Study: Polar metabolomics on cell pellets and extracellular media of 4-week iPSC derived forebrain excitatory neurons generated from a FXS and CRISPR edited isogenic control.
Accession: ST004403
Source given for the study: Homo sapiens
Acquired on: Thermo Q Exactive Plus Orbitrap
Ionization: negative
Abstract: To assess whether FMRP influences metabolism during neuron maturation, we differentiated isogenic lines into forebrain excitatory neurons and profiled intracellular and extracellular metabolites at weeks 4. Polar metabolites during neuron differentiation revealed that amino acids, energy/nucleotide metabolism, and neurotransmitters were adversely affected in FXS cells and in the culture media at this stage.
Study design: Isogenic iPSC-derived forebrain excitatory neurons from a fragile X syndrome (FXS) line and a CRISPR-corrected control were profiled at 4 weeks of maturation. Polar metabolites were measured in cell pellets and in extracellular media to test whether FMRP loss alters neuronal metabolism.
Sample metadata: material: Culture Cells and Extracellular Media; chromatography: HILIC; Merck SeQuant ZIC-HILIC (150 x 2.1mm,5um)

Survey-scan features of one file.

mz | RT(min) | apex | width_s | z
92.927 | 7.39 | 3.2e6 | 14 | -
198.954 | 7.39 | 9.3e5 | 10 | -
130.888 | 7.41 | 6.1e6 | 13 | 1
128.891 | 7.41 | 5.0e6 | 13 | -
96.969 | 7.41 | 4.0e6 | 12 | -
232.925 | 7.41 | 1.6e6 | 12 | -
98.966 | 7.41 | 1.5e6 | 14 | -
217.048 | 7.44 | 1.8e7 | 10 | 1
142.050 | 7.44 | 1.0e6 | 29 | -
207.068 | 7.44 | 8.3e5 | 10 | -
285.046 | 7.44 | 4.9e6 | 9 | 1
284.050 | 7.44 | 1.2e6 | 9 | -
181.071 | 7.46 | 3.5e6 | 13 | 1
128.034 | 7.46 | 7.9e5 | 56 | -
106.040 | 7.49 | 2.7e7 | 6 | -
91.029 | 7.51 | 4.7e6 | 7 | -
117.020 | 7.53 | 7.6e5 | 4 | -
83.024 | 7.56 | 6.8e6 | 11 | -
92.024 | 7.56 | 3.1e6 | 14 | 1
118.040 | 7.56 | 3.0e6 | 14 | -
136.051 | 7.56 | 2.9e6 | 16 | -
120.056 | 7.56 | 2.9e6 | 16 | -
121.051 | 7.56 | 2.7e6 | 23 | -
130.040 | 7.56 | 2.7e6 | 17 | -
123.055 | 7.56 | 1.9e6 | 24 | 1
93.008 | 7.56 | 1.6e6 | 13 | -
98.023 | 7.56 | 1.5e6 | 71 | -
82.040 | 7.56 | 1.5e6 | 13 | -
94.003 | 7.56 | 7.6e5 | 10 | -
89.023 | 7.61 | 1.7e6 | 50 | -
215.032 | 7.63 | 1.5e7 | 13 | 1
259.091 | 7.72 | 5.4e6 | 9 | 1
298.115 | 7.73 | 2.0e7 | 11 | 1
306.101 | 7.73 | 1.6e6 | 10 | -
118.050 | 7.75 | 7.3e7 | 13 | 1
74.023 | 7.75 | 4.2e6 | 14 | -
72.008 | 7.75 | 8.0e5 | 11 | -
136.051 | 7.77 | 2.1e6 | 6 | -
295.103 | 7.82 | 1.4e6 | 6 | 1
310.115 | 7.84 | 8.1e5 | 11 | 1
136.051 | 7.87 | 3.7e6 | 6 | -
130.050 | 7.87 | 2.9e6 | 11 | 1
106.040 | 7.89 | 3.5e7 | 16 | -
83.024 | 7.89 | 8.3e6 | 23 | -
82.028 | 7.89 | 3.4e6 | 31 | -
81.044 | 7.89 | 2.3e6 | 54 | -
107.024 | 7.89 | 2.2e6 | 17 | -
82.040 | 7.89 | 2.0e6 | 33 | -
137.035 | 7.89 | 1.6e6 | 33 | -
86.023 | 7.89 | 1.4e6 | 50 | -
94.003 | 7.89 | 9.5e5 | 20 | -
228.089 | 7.89 | 8.1e5 | 21 | -
76.003 | 7.89 | 8.0e5 | 13 | -
331.114 | 7.91 | 2.5e6 | 17 | 1
110.071 | 7.91 | 8.8e5 | 21 | -
154.061 | 7.94 | 6.1e7 | 18 | 1
220.101 | 7.94 | 8.5e5 | 33 | -
107.035 | 7.96 | 1.8e7 | 39 | -
334.126 | 7.96 | 1.7e6 | 17 | 1
93.045 | 7.96 | 1.2e6 | 20 | -
213.089 | 7.96 | 1.1e6 | 30 | -
108.056 | 7.96 | 9.9e5 | 53 | -
225.089 | 7.96 | 8.6e5 | 21 | 1
191.057 | 7.96 | 8.2e5 | 30 | -
117.020 | 7.96 | 8.1e5 | 13 | -
113.023 | 7.98 | 1.7e6 | 24 | -
179.055 | 7.98 | 1.6e6 | 30 | 1
101.023 | 7.98 | 9.0e5 | 33 | -
71.012 | 7.98 | 8.2e5 | 20 | -
367.106 | 7.99 | 9.4e6 | 15 | 1
366.109 | 7.99 | 2.3e6 | 14 | -
89.023 | 8.01 | 2.1e6 | 41 | -
176.043 | 8.06 | 1.1e6 | 23 | -
193.035 | 8.10 | 3.2e6 | 13 | -
117.020 | 8.10 | 8.4e5 | 9 | -
124.006 | 8.13 | 8.2e5 | 11 | -
341.109 | 8.27 | 3.5e6 | 11 | 1
131.045 | 8.27 | 2.5e6 | 14 | 1
496.179 | 8.27 | 1.8e6 | 11 | 1
473.163 | 8.27 | 9.4e5 | 9 | 1
107.035 | 8.49 | 1.9e7 | 24 | 1
109.040 | 8.49 | 1.0e7 | 16 | -
145.051 | 8.49 | 9.6e6 | 10 | 1
132.056 | 8.49 | 9.2e6 | 13 | 1
83.024 | 8.49 | 6.8e6 | 19 | -
131.035 | 8.49 | 6.5e6 | 10 | -
91.029 | 8.49 | 6.0e6 | 59 | 1
148.051 | 8.49 | 4.8e6 | 11 | 1
118.040 | 8.49 | 4.7e6 | 10 | 1
122.035 | 8.49 | 4.7e6 | 10 | 1
120.056 | 8.49 | 4.1e6 | 10 | 1
157.051 | 8.49 | 4.1e6 | 10 | 1
134.035 | 8.49 | 4.0e6 | 10 | 1
130.040 | 8.49 | 3.9e6 | 10 | -
121.051 | 8.49 | 3.9e6 | 13 | 1
136.051 | 8.49 | 3.8e6 | 13 | 1
171.067 | 8.49 | 3.8e6 | 10 | 1
133.051 | 8.49 | 3.4e6 | 10 | 1
163.062 | 8.49 | 3.4e6 | 11 | 1
105.045 | 8.49 | 3.4e6 | 14 | -
92.024 | 8.49 | 3.3e6 | 14 | 1
159.067 | 8.49 | 2.9e6 | 13 | 1
90.008 | 8.49 | 2.9e6 | 10 | -
175.062 | 8.49 | 2.6e6 | 10 | 1
186.078 | 8.49 | 2.6e6 | 10 | 1
150.066 | 8.49 | 2.5e6 | 14 | 1
123.055 | 8.49 | 2.4e6 | 19 | -
124.051 | 8.49 | 2.3e6 | 54 | -
147.067 | 8.49 | 2.2e6 | 14 | -
93.008 | 8.49 | 2.1e6 | 10 | -
162.066 | 8.49 | 2.0e6 | 11 | 1
189.078 | 8.49 | 2.0e6 | 10 | 1
187.062 | 8.49 | 1.9e6 | 10 | -
95.024 | 8.49 | 1.9e6 | 53 | -
149.046 | 8.49 | 1.9e6 | 10 | -
121.040 | 8.49 | 1.9e6 | 16 | 1
172.062 | 8.49 | 1.9e6 | 10 | -
110.035 | 8.49 | 1.9e6 | 14 | -
144.056 | 8.49 | 1.8e6 | 14 | -
177.077 | 8.49 | 1.8e6 | 10 | -
198.078 | 8.49 | 1.6e6 | 10 | 1
108.019 | 8.49 | 1.6e6 | 16 | -
160.051 | 8.49 | 1.6e6 | 10 | 1
161.046 | 8.49 | 1.6e6 | 10 | -
146.071 | 8.49 | 1.6e6 | 10 | -
173.046 | 8.49 | 1.5e6 | 10 | -
146.035 | 8.49 | 1.5e6 | 10 | -
116.024 | 8.49 | 1.5e6 | 10 | -
119.024 | 8.49 | 1.5e6 | 10 | -
202.073 | 8.49 | 1.5e6 | 10 | 1
99.019 | 8.49 | 1.4e6 | 50 | -
133.040 | 8.49 | 1.3e6 | 10 | -
138.066 | 8.49 | 1.3e6 | 70 | -
216.089 | 8.49 | 1.2e6 | 10 | -
214.073 | 8.49 | 1.2e6 | 10 | -
173.083 | 8.49 | 1.2e6 | 13 | -
190.073 | 8.49 | 1.2e6 | 10 | -
210.078 | 8.49 | 1.2e6 | 10 | -
125.035 | 8.49 | 1.2e6 | 16 | -
204.089 | 8.49 | 1.1e6 | 118 | -
201.078 | 8.49 | 1.1e6 | 10 | -
184.062 | 8.49 | 1.1e6 | 14 | -
158.046 | 8.49 | 1.1e6 | 10 | -
123.019 | 8.49 | 1.1e6 | 13 | -
183.067 | 8.49 | 1.1e6 | 10 | -
111.019 | 8.49 | 1.0e6 | 16 | -
228.089 | 8.49 | 1.0e6 | 10 | -
164.046 | 8.49 | 1.0e6 | 14 | -
188.057 | 8.49 | 9.9e5 | 10 | -
166.061 | 8.49 | 9.5e5 | 10 | -
89.013 | 8.49 | 9.5e5 | 10 | -
150.030 | 8.49 | 9.3e5 | 11 | -
225.089 | 8.49 | 9.2e5 | 10 | 1
117.020 | 8.49 | 9.0e5 | 10 | -
174.067 | 8.49 | 9.0e5 | 10 | -
134.071 | 8.49 | 8.9e5 | 14 | -
147.030 | 8.49 | 8.9e5 | 10 | -
152.046 | 8.49 | 8.8e5 | 16 | -
196.062 | 8.49 | 8.8e5 | 10 | -
185.083 | 8.49 | 8.7e5 | 14 | -
96.055 | 8.49 | 8.7e5 | 14 | -
200.094 | 8.49 | 8.7e5 | 10 | -
161.082 | 8.49 | 8.3e5 | 11 | -
120.019 | 8.49 | 8.2e5 | 13 | -
119.060 | 8.49 | 8.0e5 | 11 | -
212.094 | 8.49 | 8.0e5 | 10 | -
138.030 | 8.49 | 8.0e5 | 11 | -
104.034 | 8.56 | 2.0e7 | 9 | 1
89.023 | 8.56 | 1.3e6 | 14 | -
74.023 | 8.58 | 2.7e6 | 14 | -
151.062 | 8.58 | 1.4e6 | 13 | -
231.060 | 8.60 | 3.4e6 | 12 | 1
281.087 | 8.60 | 1.5e6 | 18 | 1
278.001 | 8.60 | 1.3e6 | 14 | -
136.043 | 8.72 | 8.3e5 | 10 | -
94.979 | 8.77 | 6.1e6 | 90 | -
76.969 | 8.77 | 7.7e5 | 112 | -
172.957 | 8.89 | 2.4e6 | 30 | -
89.023 | 9.04 | 1.4e6 | 29 | -
83.024 | 9.08 | 8.9e6 | 12 | -
92.024 | 9.08 | 3.7e6 | 14 | -
81.044 | 9.08 | 2.6e6 | 14 | -
110.035 | 9.08 | 2.1e6 | 12 | -
93.008 | 9.08 | 1.8e6 | 14 | -
111.055 | 9.08 | 1.4e6 | 14 | -
111.019 | 9.08 | 1.2e6 | 12 | -
135.030 | 9.08 | 7.4e5 | 12 | -
122.035 | 9.11 | 4.8e6 | 13 | 1
136.051 | 9.11 | 4.1e6 | 13 | -
121.051 | 9.11 | 3.6e6 | 4 | -
175.062 | 9.11 | 2.8e6 | 14 | -
108.019 | 9.11 | 2.2e6 | 12 | -
149.046 | 9.11 | 1.7e6 | 14 | -
125.035 | 9.11 | 1.6e6 | 4 | -
97.039 | 9.11 | 1.2e6 | 14 | -
190.073 | 9.11 | 1.2e6 | 13 | -
94.003 | 9.11 | 1.1e6 | 10 | -
150.030 | 9.11 | 9.2e5 | 14 | -
188.057 | 9.11 | 9.0e5 | 13 | -
191.057 | 9.11 | 8.8e5 | 14 | -
